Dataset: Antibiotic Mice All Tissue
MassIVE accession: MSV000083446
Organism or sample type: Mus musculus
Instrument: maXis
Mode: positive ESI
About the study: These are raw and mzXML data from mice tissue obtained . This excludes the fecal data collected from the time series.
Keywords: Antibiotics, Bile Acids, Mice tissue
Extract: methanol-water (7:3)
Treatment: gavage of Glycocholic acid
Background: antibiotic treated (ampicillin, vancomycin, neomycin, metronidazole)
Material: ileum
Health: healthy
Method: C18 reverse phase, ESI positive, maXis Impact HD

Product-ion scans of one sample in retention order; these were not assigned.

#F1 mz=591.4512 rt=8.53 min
strong (>30%): 293.205 591.450
medium (5-30%): 321.233 322.236
weak (<5%): 131.075 169.984 178.902 223.095 264.238 288.001 294.208 306.159

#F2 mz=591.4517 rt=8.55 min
strong (>30%): 293.205 591.452
medium (5-30%): 294.205 321.235 322.239
weak (<5%): 104.109 118.087 147.118 151.070 164.112 214.098 220.096 244.117 245.065 295.217 312.234 318.156 323.240

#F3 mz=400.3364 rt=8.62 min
strong (>30%): 85.029
medium (5-30%): 115.959 144.068 144.100 146.993 151.076 221.075 227.145 239.238 400.336
weak (<5%): 147.111 149.986

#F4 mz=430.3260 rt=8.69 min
strong (>30%): 120.080
medium (5-30%): 103.055 121.085 166.083
weak (<5%): 131.049 135.122 149.060

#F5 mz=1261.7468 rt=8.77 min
strong (>30%): 366.135
medium (5-30%): 186.072 204.082 367.142
weak (<5%): 184.069

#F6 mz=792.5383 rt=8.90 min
strong (>30%): 184.071 649.519
medium (5-30%): 113.053 145.095 147.109 185.072 186.075 219.106 229.108 239.232 317.252 339.286 355.280 437.184 508.297 650.515 722.342 789.524 790.591
weak (<5%): 131.080 478.235

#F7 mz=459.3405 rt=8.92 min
strong (>30%): 165.088
medium (5-30%): 107.088 122.072 131.087 135.053 135.107 137.094 138.101 149.094 159.072 159.118 163.114 164.088 165.057 166.091 177.095 188.110 188.153 189.124 191.102 199.119 202.123 203.100 203.140 205.114 206.125 245.149
weak (<5%): 177.059

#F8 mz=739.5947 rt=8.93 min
strong (>30%): 381.291 382.292
medium (5-30%): 133.106 161.080 184.070 339.194 496.327 599.504 600.487
weak (<5%): 124.016 257.112 260.072

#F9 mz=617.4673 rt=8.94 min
strong (>30%): 319.219 320.223 321.235
medium (5-30%): 95.092 144.005 319.176 322.211 322.238 615.429
weak (<5%): 193.073 236.116 271.150 326.258 341.214 402.155 413.975 475.991 477.983 517.411 539.980

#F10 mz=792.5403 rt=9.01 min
strong (>30%): 184.070 649.506
medium (5-30%): 131.088 159.112 184.039 185.075 650.515
weak (<5%): 91.054 164.007 225.161 262.157 265.247 339.284 354.270 378.263 597.391 651.512 653.961

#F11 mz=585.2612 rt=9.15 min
strong (>30%): 299.134
medium (5-30%): 119.087 185.131 209.117 227.116 269.104 286.124 300.131
weak (<5%): 159.115 165.082 196.072 198.134 203.155 211.098 228.119 231.123 238.127 253.071 253.126 266.974 268.116 271.137 275.203 287.139 301.151 365.135 423.298 491.353

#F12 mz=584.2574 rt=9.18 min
strong (>30%): 286.127 299.132
medium (5-30%): 109.100 159.116 170.110 214.164 221.151 227.108 268.113 271.108 271.143 300.131 301.144 511.232
weak (<5%): 107.019 122.105 125.992 147.117 149.128 153.089 163.110 173.126 185.128 195.116 209.132 210.094 211.118 220.122 222.058 226.137 228.105 241.102 269.102 285.123

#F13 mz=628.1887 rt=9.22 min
strong (>30%): 223.058 225.038 285.006 299.059 355.063 356.059 359.023
medium (5-30%): 149.053 150.048 165.142 167.053 224.060 226.041 227.035 266.994 267.993 269.165 281.050 286.004 287.001 289.001 297.047 297.082 300.057 301.059 303.020 339.029 341.026 341.298 347.217 357.059 360.013 371.094 373.078 429.089 585.412

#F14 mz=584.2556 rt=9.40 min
strong (>30%): 286.131 299.135
medium (5-30%): 287.129 300.139
weak (<5%): 135.111 211.083 217.194 227.117 240.121 271.101 271.139 288.144 301.146 504.353 511.225

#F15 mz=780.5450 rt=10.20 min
strong (>30%): 184.071
medium (5-30%): 146.983 223.060 286.005 295.108 297.077 299.059 300.025 301.062 355.067 356.066 357.065 358.074 358.971 359.024 371.094 372.091 373.097 431.090 432.093 446.116 595.469 625.431
weak (<5%): 145.103 148.062 180.870 226.071 284.998 341.008 429.055 430.085 447.134 509.288

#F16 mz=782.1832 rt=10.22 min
strong (>30%): 184.072
medium (5-30%): 185.071 223.054 224.054 285.009 299.056 300.059 301.058 355.067 356.069 357.064 358.064 359.066 360.020 361.028 371.100 372.104 373.092 374.099 430.080 431.091 447.127 780.548 782.182
weak (<5%): 146.982 167.981 207.024 225.037 287.019 298.084 343.012 359.031 362.023 363.028 375.103 432.080

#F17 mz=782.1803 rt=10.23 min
strong (>30%): 184.071
medium (5-30%): 223.063 225.043 285.005 299.060 301.057 355.065 356.069 357.064 358.066 359.026 359.061 373.095 782.181
weak (<5%): 146.978 149.041 185.076 224.064 226.045 282.048 283.044 287.003 300.061 343.017 360.028 361.028 362.029 371.089 375.077

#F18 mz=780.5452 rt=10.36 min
strong (>30%): 184.070
medium (5-30%): 86.095 100.991 146.979 157.096 167.051 229.963 234.956 294.271 300.057 373.095 430.071
weak (<5%): 84.081

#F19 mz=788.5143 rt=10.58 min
strong (>30%): 184.070
medium (5-30%): 120.965 149.012 164.004 190.903 194.998 337.261 391.160 627.421 629.430 638.780 647.501 669.536 710.460 788.509

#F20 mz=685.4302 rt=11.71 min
strong (>30%): 685.427
medium (5-30%): 135.000 150.933 176.068 552.342
weak (<5%): 242.925 308.882 422.786 481.258

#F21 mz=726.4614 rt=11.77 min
strong (>30%): 685.431 686.435
medium (5-30%): 685.353 687.440

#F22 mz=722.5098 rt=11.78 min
strong (>30%): 685.435
medium (5-30%): 135.001 176.032 496.266 551.339 686.441
weak (<5%): 162.025 216.926 450.844 497.243 607.368 685.333 689.815

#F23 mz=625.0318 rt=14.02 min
strong (>30%): 622.026
medium (5-30%): 477.986 540.002 623.032
weak (<5%): 393.970 558.014
